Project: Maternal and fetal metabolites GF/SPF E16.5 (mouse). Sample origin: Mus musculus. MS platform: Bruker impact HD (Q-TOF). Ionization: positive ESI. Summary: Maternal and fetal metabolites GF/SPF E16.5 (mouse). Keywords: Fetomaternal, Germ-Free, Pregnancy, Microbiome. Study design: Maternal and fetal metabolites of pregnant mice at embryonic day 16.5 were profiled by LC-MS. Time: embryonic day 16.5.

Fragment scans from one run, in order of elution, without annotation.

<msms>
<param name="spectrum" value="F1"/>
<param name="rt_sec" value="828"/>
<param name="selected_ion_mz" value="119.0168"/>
<productMz>99.0113 100.0130 108.0170 109.0041 111.9634 112.9793 113.9649 116.0005</productMz>
<rel_int>36.0 19.0 100.0 16.0 11.0 13.0 20.0 13.0</rel_int>
</msms>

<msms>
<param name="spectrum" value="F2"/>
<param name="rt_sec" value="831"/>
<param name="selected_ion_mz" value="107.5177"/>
<productMz>75.0091 86.0046 88.9511 93.0202 97.9513</productMz>
<rel_int>52.2 63.0 63.0 71.7 100.0</rel_int>
</msms>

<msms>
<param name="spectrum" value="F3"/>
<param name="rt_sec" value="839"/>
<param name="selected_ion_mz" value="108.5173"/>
<productMz>77.0002 77.9757 77.9993 81.9997 82.9981 86.0076 86.9700 87.0042 90.9490 95.0093 96.0091 97.9535 98.0141 99.9486 106.8685</productMz>
<rel_int>3.6 3.2 17.3 2.3 5.3 15.5 3.1 100.0 2.7 3.3 17.9 4.4 2.5 9.7 2.5</rel_int>
</msms>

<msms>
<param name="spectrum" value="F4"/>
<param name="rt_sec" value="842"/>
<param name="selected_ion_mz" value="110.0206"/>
<productMz>78.0000 82.9963 86.0081 87.0046 90.0072 95.0126 96.0096 97.0012 98.0152 99.0144 99.9484 105.0145 110.0219</productMz>
<rel_int>29.4 8.0 8.3 100.0 2.8 4.3 29.9 2.5 8.7 37.9 4.6 2.2 3.6</rel_int>
</msms>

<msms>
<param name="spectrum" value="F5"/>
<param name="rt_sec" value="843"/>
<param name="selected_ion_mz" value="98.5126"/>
<productMz>77.9996 86.0061 87.0049 88.0024 89.0359 90.1211 90.9529 92.0018 95.0117 96.0093</productMz>
<rel_int>14.2 12.8 100.0 2.4 2.1 3.7 5.2 4.7 3.7 53.4</rel_int>
</msms>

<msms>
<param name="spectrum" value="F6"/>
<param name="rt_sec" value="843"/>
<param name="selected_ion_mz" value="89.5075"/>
<productMz>77.0001 78.0000 82.9980 86.0065 87.0049</productMz>
<rel_int>3.0 20.7 4.4 12.3 100.0</rel_int>
</msms>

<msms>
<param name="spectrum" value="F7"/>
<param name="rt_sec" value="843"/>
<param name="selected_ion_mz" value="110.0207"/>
<productMz>77.0011 78.0003 82.9970 86.0072 87.0051 87.0906 88.0029 90.0088 91.0290 91.9882 95.0123 96.0088 97.0045 98.0151 99.0131 99.9493 100.0120 104.9964 105.0183 108.0190</productMz>
<rel_int>9.1 44.4 7.5 17.1 100.0 2.3 2.2 14.2 2.7 2.0 4.8 46.0 3.2 11.8 59.0 13.4 3.1 2.4 2.2 3.3</rel_int>
</msms>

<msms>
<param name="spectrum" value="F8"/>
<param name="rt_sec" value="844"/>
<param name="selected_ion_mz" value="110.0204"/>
<productMz>77.0040 77.9996 82.9973 86.0086 87.0048 88.0038 90.0082 91.0107 95.0104 96.0099 97.0010 97.9974 98.0134 99.0134 99.9466 100.9466 108.0197 110.0213</productMz>
<rel_int>3.8 47.9 4.5 5.0 100.0 4.0 2.1 2.2 5.4 28.0 3.7 2.9 5.7 47.6 4.2 4.6 3.4 6.6</rel_int>
</msms>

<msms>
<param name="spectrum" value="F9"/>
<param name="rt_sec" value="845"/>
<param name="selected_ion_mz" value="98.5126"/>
<productMz>77.0048 77.9993 81.0337 86.0085 87.0041 88.0039 95.0135 96.0106 96.9897</productMz>
<rel_int>4.8 20.5 3.1 12.1 100.0 3.4 3.8 48.6 3.5</rel_int>
</msms>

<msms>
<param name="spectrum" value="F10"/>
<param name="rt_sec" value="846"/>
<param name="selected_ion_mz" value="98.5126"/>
<productMz>77.9993 81.9615 82.9964 84.0031 86.0079 87.0046 88.0059 88.9555 89.0226 94.0473 95.0119 96.0090 96.1109</productMz>
<rel_int>25.7 3.8 4.0 6.8 14.5 100.0 7.8 2.5 3.8 2.9 8.6 36.2 3.4</rel_int>
</msms>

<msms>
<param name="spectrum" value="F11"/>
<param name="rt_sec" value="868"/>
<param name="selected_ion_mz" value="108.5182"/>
<productMz>87.0044 90.9450 97.5011 97.5163 98.5130</productMz>
<rel_int>42.0 6.8 9.6 9.6 100.0</rel_int>
</msms>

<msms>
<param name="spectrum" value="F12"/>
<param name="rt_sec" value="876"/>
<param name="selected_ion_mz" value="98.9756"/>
<productMz>77.9979 80.9740 82.9972 87.0050 98.9760</productMz>
<rel_int>15.0 5.3 8.4 26.6 100.0</rel_int>
</msms>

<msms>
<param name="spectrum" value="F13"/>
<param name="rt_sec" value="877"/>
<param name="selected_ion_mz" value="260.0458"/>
<productMz>84.9642 98.9763 116.9570 116.9919 133.9772 140.0020 142.9537 150.9791 157.9741 158.0147 158.9964 159.9972 164.9864 170.9737 173.9935 174.9893 177.0084 183.0078 195.0176 218.0270 237.0314 240.9836</productMz>
<rel_int>9.9 100.0 14.7 18.6 9.0 10.2 9.0 12.9 35.4 15.6 42.0 18.3 9.0 7.8 17.7 7.8 43.8 9.0 72.9 14.7 10.8 9.9</rel_int>
</msms>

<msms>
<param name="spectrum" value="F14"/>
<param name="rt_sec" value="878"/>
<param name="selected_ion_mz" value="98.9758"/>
<productMz>77.9999 87.0037 96.0103 98.9755</productMz>
<rel_int>11.7 13.3 11.5 100.0</rel_int>
</msms>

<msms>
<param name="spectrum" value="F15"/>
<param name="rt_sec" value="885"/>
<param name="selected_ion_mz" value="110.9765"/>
<productMz>77.9995 86.0064 87.0044 88.0038 89.0033 93.0174 99.0102 99.9468 101.0098 106.0179</productMz>
<rel_int>100.0 43.7 59.2 27.2 30.1 34.0 94.2 19.4 21.4 35.9</rel_int>
</msms>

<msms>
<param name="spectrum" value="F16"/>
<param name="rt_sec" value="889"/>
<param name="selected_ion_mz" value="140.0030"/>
<productMz>94.0163 95.9699 97.9701 97.9908 98.9750 99.9767 108.9587 111.9697 115.9962 116.9592 116.9858 117.9898 120.9962 127.9777 128.0244 130.9633 131.9755 134.9989 137.0009 139.9990</productMz>
<rel_int>11.7 10.8 14.9 3.6 100.0 5.3 5.5 9.8 5.3 5.8 41.7 3.8 4.6 8.4 6.7 16.6 4.3 17.3 5.3 13.0</rel_int>
</msms>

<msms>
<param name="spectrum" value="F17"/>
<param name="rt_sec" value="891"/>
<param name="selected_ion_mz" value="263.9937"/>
<productMz>81.0680 132.9636 149.9670 156.9828 157.9659 174.9896 175.0326 175.9777 176.9884 177.0127 191.9778 193.9850 203.9712 204.0002 204.9793 205.0081 205.9903 219.0197 220.1501 221.9837 222.9865 223.0411</productMz>
<rel_int>10.2 27.8 11.8 10.6 16.9 12.2 11.8 87.1 10.2 12.5 10.2 25.5 44.7 11.4 15.7 10.2 17.7 10.6 11.0 100.0 21.6 13.7</rel_int>
</msms>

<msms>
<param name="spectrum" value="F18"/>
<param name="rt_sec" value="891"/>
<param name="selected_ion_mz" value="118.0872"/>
<productMz>76.9338 85.9477 98.9756 115.9460 118.0855</productMz>
<rel_int>5.3 13.5 25.3 6.4 100.0</rel_int>
</msms>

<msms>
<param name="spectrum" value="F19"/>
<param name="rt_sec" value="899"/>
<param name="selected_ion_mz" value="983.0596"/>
<productMz>245.9447 454.9516 491.7122 543.2633 549.1973 557.7202 565.9527 566.3024 567.1359 574.8011 677.9778 678.9800 724.8611 741.2607 767.8304 772.1346 789.9951 815.7490 922.0121 922.6096 923.0163 924.0133</productMz>
<rel_int>3.1 3.9 3.4 4.2 3.7 4.0 7.1 4.0 3.9 3.7 13.6 12.0 3.5 3.5 3.2 7.4 9.6 4.2 100.0 3.7 19.4 4.2</rel_int>
</msms>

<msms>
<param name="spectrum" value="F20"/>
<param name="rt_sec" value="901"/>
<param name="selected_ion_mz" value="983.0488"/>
<productMz>80.9468 259.9319 306.9709 319.9390 427.2782 434.8171 453.9490 454.9270 565.9683 607.6440 677.9783 678.9751 728.2629 770.0268 789.9882 813.4697 873.7341 903.4951 921.6771 922.0071 923.0189 924.0076</productMz>
<rel_int>4.4 4.4 3.3 5.9 3.7 3.5 6.8 5.0 8.6 4.8 9.1 5.1 4.4 3.6 14.3 3.6 4.3 3.3 3.5 100.0 21.7 5.4</rel_int>
</msms>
